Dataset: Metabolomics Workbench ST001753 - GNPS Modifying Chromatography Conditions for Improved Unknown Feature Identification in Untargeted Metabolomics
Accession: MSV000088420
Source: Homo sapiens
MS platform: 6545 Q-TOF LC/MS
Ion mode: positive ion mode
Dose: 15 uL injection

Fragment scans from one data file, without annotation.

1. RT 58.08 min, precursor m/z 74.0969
++++, above 60% of base peak: [46.066]
+++, 25-60%: [44.050 / 74.097]
++, 5-25%: [42.034 / 56.935 / 57.934]

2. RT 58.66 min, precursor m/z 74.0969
++++, above 60% of base peak: [46.065]
++, 5-25%: [41.958 / 44.050 / 45.059 / 56.935 / 74.097]
+, below 5%: [57.934]

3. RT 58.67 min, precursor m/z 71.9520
++++, above 60% of base peak: [71.952]
+++, 25-60%: [55.958]
++, 5-25%: [42.035 / 44.049 / 55.055 / 55.934 / 56.049 / 57.057]
+, below 5%: [40.065 / 53.036 / 54.610 / 57.086 / 57.361]

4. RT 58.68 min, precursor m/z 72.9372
++++, above 60% of base peak: [55.935 / 72.937]
++, 5-25%: [44.998 / 45.034 / 55.018]
+, below 5%: [42.033 / 44.012]

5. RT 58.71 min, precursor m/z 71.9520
++++, above 60% of base peak: [71.952]
+++, 25-60%: [57.058]
++, 5-25%: [42.034 / 43.030 / 44.049 / 55.054 / 55.934 / 55.957 / 57.021]
+, below 5%: [40.085 / 40.205 / 56.932]

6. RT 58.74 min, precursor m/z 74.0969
++++, above 60% of base peak: [46.066]
+++, 25-60%: [42.034 / 44.050 / 74.097]
++, 5-25%: [41.958 / 43.031 / 55.934 / 57.935]
+, below 5%: [41.026 / 56.937]

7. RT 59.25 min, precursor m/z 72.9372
++++, above 60% of base peak: [55.935 / 72.937]
++, 5-25%: [43.018 / 44.994]
+, below 5%: [45.035]

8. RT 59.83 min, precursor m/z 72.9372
++++, above 60% of base peak: [55.934 / 72.937]
++, 5-25%: [45.034 / 56.049]
+, below 5%: [42.034 / 43.017 / 58.059]

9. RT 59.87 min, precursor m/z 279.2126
++++, above 60% of base peak: [219.174]
++, 5-25%: [57.070 / 73.040 / 81.070 / 95.086 / 163.112]
+, below 5%: [43.055 / 67.055]

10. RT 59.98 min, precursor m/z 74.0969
++++, above 60% of base peak: [46.066]
+++, 25-60%: [44.050 / 74.096]
++, 5-25%: [41.038]
+, below 5%: [57.935]

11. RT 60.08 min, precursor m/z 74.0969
++++, above 60% of base peak: [46.065]
+++, 25-60%: [74.096]
++, 5-25%: [44.050 / 45.057]
+, below 5%: [43.019]

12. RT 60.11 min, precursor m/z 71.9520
++++, above 60% of base peak: [71.952]
++, 5-25%: [42.034 / 44.013 / 44.050 / 55.018 / 55.055 / 55.936 / 55.957 / 56.049 / 70.064]
+, below 5%: [41.039 / 41.987 / 56.578 / 57.055]

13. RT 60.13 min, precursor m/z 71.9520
++++, above 60% of base peak: [71.952]
++, 5-25%: [42.034 / 44.050 / 55.054 / 55.935 / 57.058]
+, below 5%: [40.048 / 40.112 / 44.013 / 54.862 / 55.956]

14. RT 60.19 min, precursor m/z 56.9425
++++, above 60% of base peak: [56.941]
++, 5-25%: [41.038 / 42.033 / 48.445 / 54.035]

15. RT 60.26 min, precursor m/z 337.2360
++++, above 60% of base peak: [337.234]
++, 5-25%: [85.064 / 99.986 / 103.956 / 121.098 / 133.103 / 147.114 / 150.129 / 151.111 / 154.015 / 155.977 / 159.118 / 161.134 / 167.071 / 176.108 / 179.104 / 210.105 / 261.002 / 283.205 / 291.052 / 301.282 / 319.223]
+, below 5%: [41.038 / 119.084 / 215.142 / 221.025 / 230.056 / 305.165]

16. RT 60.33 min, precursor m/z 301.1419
++++, above 60% of base peak: [55.056 / 67.056 / 91.056 / 93.072 / 117.072 / 131.087]
+++, 25-60%: [57.072 / 69.072 / 79.056 / 81.072 / 85.065 / 95.088 / 105.072 / 107.088 / 129.072 / 143.088 / 157.103 / 169.105 / 171.120 / 185.098 / 185.135 / 189.018 / 241.197]
++, 5-25%: [145.103 / 147.084 / 155.087 / 199.114 / 213.128]

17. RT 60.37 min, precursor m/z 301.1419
++++, above 60% of base peak: [43.060 / 55.061 / 81.077 / 93.078 / 105.078 / 117.077 / 131.094 / 157.110]
+++, 25-60%: [57.076 / 67.062 / 69.077 / 79.062 / 91.062 / 107.093 / 119.093 / 129.078 / 143.093 / 145.109 / 149.142 / 171.014 / 171.125 / 175.156 / 185.105 / 185.139 / 187.158 / 189.025 / 201.171 / 265.203]

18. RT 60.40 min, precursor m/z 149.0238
++++, above 60% of base peak: [65.057]
+++, 25-60%: [93.054 / 121.050]

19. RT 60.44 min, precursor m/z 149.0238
++++, above 60% of base peak: [65.057]
+++, 25-60%: [93.054 / 121.050]

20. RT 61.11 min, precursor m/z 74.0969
++++, above 60% of base peak: [46.066]
+++, 25-60%: [44.050]
++, 5-25%: [42.035 / 45.057 / 56.049 / 74.096]

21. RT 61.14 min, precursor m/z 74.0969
++++, above 60% of base peak: [46.065]
+++, 25-60%: [44.050 / 74.096]
++, 5-25%: [42.034 / 43.005 / 45.058 / 56.935 / 57.952 / 58.066 / 59.037]

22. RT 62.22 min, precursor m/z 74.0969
++++, above 60% of base peak: [46.066]
+++, 25-60%: [74.096]
++, 5-25%: [41.958 / 44.050 / 45.057 / 56.936]
+, below 5%: [42.034]

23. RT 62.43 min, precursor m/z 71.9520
++++, above 60% of base peak: [71.952]
+++, 25-60%: [42.034]
++, 5-25%: [44.049 / 55.935 / 56.048 / 57.058 / 70.066]
+, below 5%: [42.058 / 55.956]

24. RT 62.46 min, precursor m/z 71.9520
++++, above 60% of base peak: [71.952]
++, 5-25%: [42.033 / 44.050 / 55.935 / 55.956 / 56.048 / 57.059]
+, below 5%: [40.037 / 43.041 / 43.952 / 55.055 / 55.977 / 70.065]

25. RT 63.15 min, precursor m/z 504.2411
++++, above 60% of base peak: [468.219 / 486.228 / 504.241]
++, 5-25%: [424.233 / 469.223 / 487.231]
+, below 5%: [219.136 / 422.221 / 472.285]

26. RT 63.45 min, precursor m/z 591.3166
++++, above 60% of base peak: [591.313]
+++, 25-60%: [415.281]
++, 5-25%: [199.020]
+, below 5%: [97.065 / 111.078 / 149.127 / 157.086 / 184.072 / 217.030 / 379.246 / 397.270 / 416.290]

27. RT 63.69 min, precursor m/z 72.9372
++++, above 60% of base peak: [55.934 / 72.937]
++, 5-25%: [44.991 / 45.034]
+, below 5%: [41.040 / 42.035]

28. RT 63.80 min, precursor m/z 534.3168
++++, above 60% of base peak: [104.106 / 184.073 / 534.318]
++, 5-25%: [86.096 / 516.310]
+, below 5%: [56.049 / 95.085 / 147.114 / 215.081 / 240.198 / 358.281 / 511.211]

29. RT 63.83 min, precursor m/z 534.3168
++++, above 60% of base peak: [104.107 / 534.317]
+++, 25-60%: [184.072]
++, 5-25%: [287.274 / 358.282 / 516.308]
+, below 5%: [60.082 / 105.067 / 113.059 / 185.075 / 194.078 / 340.273 / 359.287 / 380.150 / 517.114]

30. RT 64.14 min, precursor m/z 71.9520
++++, above 60% of base peak: [71.952]
+++, 25-60%: [42.035]
++, 5-25%: [44.049 / 55.708 / 55.958 / 56.049 / 57.058]
+, below 5%: [42.056 / 42.088 / 43.054 / 55.934 / 56.223]

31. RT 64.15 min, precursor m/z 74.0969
++++, above 60% of base peak: [46.065]
++, 5-25%: [42.033 / 44.051 / 45.058 / 56.935]
+, below 5%: [74.097]

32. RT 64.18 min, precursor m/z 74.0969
++++, above 60% of base peak: [46.065]
++, 5-25%: [42.035 / 44.050 / 45.034 / 45.058]
+, below 5%: [46.260]

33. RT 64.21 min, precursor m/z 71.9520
++++, above 60% of base peak: [71.952]
+++, 25-60%: [57.057]
++, 5-25%: [42.038 / 42.043 / 44.049 / 55.933 / 55.957 / 56.050]
+, below 5%: [40.035 / 40.400 / 42.364 / 56.353]

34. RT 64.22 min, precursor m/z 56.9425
++++, above 60% of base peak: [56.943]
++, 5-25%: [40.028 / 41.026]

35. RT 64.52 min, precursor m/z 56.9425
++++, above 60% of base peak: [56.942]
++, 5-25%: [42.034]

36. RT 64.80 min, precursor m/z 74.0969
++++, above 60% of base peak: [46.065]
+++, 25-60%: [44.050]
++, 5-25%: [42.033 / 74.096]
+, below 5%: [45.057]

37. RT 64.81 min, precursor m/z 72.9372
++++, above 60% of base peak: [55.935 / 72.937]
++, 5-25%: [42.034 / 44.997]
+, below 5%: [41.040 / 55.017 / 55.054]

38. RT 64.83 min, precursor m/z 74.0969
++++, above 60% of base peak: [46.065]
+++, 25-60%: [44.050 / 74.096]
++, 5-25%: [42.034 / 58.042 / 58.065]

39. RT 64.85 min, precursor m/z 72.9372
++++, above 60% of base peak: [55.935 / 72.937]
++, 5-25%: [41.026 / 45.034 / 56.049]
+, below 5%: [43.035 / 44.997]

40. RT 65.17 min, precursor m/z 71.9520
++++, above 60% of base peak: [71.952]
+++, 25-60%: [56.050]
++, 5-25%: [41.039 / 42.034 / 53.939 / 55.054 / 55.934 / 55.956 / 57.058]
+, below 5%: [54.937]

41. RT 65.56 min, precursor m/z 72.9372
++++, above 60% of base peak: [55.934 / 72.937]
++, 5-25%: [45.034]

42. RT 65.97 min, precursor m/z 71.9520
++++, above 60% of base peak: [71.951]
+++, 25-60%: [42.035 / 57.058]
++, 5-25%: [43.043 / 53.038 / 55.958 / 56.051 / 56.965]
+, below 5%: [44.049 / 55.017 / 55.934 / 70.064]

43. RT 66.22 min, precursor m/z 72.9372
++++, above 60% of base peak: [55.935 / 72.937]
++, 5-25%: [44.999]
+, below 5%: [41.039 / 43.017 / 44.050]

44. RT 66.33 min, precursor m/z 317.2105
++++, above 60% of base peak: [317.209]
++, 5-25%: [44.058 / 46.066 / 55.053 / 67.053 / 69.034 / 69.071 / 71.048 / 81.069 / 83.085 / 95.047 / 95.085 / 105.067 / 119.085 / 121.099 / 131.085 / 145.101 / 147.114 / 149.061 / 161.132 / 169.100 / 173.128 / 178.865 / 237.894 / 238.170 / 242.125 / 271.102 / 271.205]

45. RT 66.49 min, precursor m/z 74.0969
++++, above 60% of base peak: [46.065]
++, 5-25%: [44.049 / 45.058 / 56.935 / 74.097]
+, below 5%: [42.033]

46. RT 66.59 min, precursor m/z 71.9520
++++, above 60% of base peak: [71.951]
++, 5-25%: [42.034 / 55.935 / 55.957 / 56.051 / 57.058]
+, below 5%: [53.038]

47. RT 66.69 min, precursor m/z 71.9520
++++, above 60% of base peak: [71.951]
+++, 25-60%: [42.034]
++, 5-25%: [44.050 / 55.936 / 56.049 / 57.055]
+, below 5%: [40.046 / 40.067 / 41.039 / 43.055 / 53.938 / 55.055 / 55.957]

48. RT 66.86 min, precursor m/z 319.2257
++++, above 60% of base peak: [301.211 / 319.224]
+++, 25-60%: [61.044 / 81.070 / 82.074 / 107.084 / 110.105 / 123.119 / 127.052 / 241.096 / 241.865 / 254.864]
++, 5-25%: [57.034 / 95.085 / 110.971 / 175.112 / 177.128 / 197.868 / 202.999 / 215.177 / 219.176 / 237.053 / 237.160 / 250.850 / 256.996 / 257.011 / 275.208 / 301.849]

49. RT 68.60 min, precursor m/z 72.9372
++++, above 60% of base peak: [55.935 / 72.937]
++, 5-25%: [44.998 / 45.033]
+, below 5%: [55.956 / 56.966]

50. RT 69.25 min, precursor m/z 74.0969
++++, above 60% of base peak: [46.066]
+++, 25-60%: [44.050]
++, 5-25%: [41.959 / 42.034 / 74.096]
+, below 5%: [57.932]

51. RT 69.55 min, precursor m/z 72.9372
++++, above 60% of base peak: [72.937]
+++, 25-60%: [55.934]
++, 5-25%: [44.996 / 45.016 / 45.034 / 56.050 / 57.058]
+, below 5%: [41.038 / 43.000 / 56.384]
